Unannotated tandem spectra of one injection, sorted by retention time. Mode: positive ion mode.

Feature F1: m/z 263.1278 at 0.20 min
121.101 18
133.101 20
135.116 24
147.116 16
149.095 16
151.075 16
159.080 17
161.095 21
161.132 16
175.075 21
175.111 25
179.033 37
185.095 18
185.131 14
189.090 31
189.127 33
189.163 24
199.111 16
199.148 16
203.068 30
203.106 96
203.143 39
203.179 20
217.084 35
217.121 81
217.158 31
227.107 21
231.100 36
231.136 17
235.095 16
235.129 28
245.046 16
245.080 23
245.116 100
245.152 60
245.225 25

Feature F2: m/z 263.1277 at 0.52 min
95.085 26
109.101 16
121.101 18
135.116 16
147.080 18
147.116 17
149.095 18
151.074 20
157.101 16
161.095 19
175.075 19
175.111 30
179.033 28
181.071 17
185.095 17
185.132 16
189.091 36
189.126 31
189.163 18
199.111 21
203.070 33
203.106 97
203.143 45
217.084 17
217.121 77
217.158 35
221.116 16
227.106 17
231.100 29
231.138 23
235.132 17
245.079 34
245.116 100
245.152 50
245.189 19
245.226 26

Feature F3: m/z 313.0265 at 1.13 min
163.027 2
207.053 8
231.053 4
233.069 57
251.079 51
295.131 2
313.025 100

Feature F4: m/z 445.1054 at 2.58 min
277.095 2
321.121 3
365.147 63
366.151 10
445.104 100

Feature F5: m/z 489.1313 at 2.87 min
277.095 2
321.121 1
365.147 2
409.173 37
410.177 6
489.130 100

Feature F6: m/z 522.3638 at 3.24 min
135.116 17
152.143 100
153.146 13

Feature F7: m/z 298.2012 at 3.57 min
72.080 4
73.064 1
74.060 7
89.059 2
98.096 6
101.059 1
115.075 19
116.078 3
116.107 28
117.110 1
151.075 2
175.075 2
177.091 1
183.112 3
189.091 2
206.117 1
221.117 4
224.128 4
239.082 1
248.164 2
280.190 1
298.203 100

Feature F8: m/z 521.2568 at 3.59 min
521.255 100

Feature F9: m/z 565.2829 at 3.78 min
565.280 100

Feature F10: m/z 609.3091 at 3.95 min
609.307 100

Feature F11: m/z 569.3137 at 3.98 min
569.311 100

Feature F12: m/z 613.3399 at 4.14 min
613.338 100

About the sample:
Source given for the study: environmental samples
Instrument: LTQ Orbitrap Elite
Study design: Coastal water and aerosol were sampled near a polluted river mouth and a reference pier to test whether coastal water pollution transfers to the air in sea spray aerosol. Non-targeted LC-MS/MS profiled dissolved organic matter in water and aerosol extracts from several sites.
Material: seawater or river water
Site: Tijuana River
Extract: PPL solid-phase extraction
Setting: river water (Tijuana River)
Method: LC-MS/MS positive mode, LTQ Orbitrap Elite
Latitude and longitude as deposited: 32.55 N, 117.08 W
Study: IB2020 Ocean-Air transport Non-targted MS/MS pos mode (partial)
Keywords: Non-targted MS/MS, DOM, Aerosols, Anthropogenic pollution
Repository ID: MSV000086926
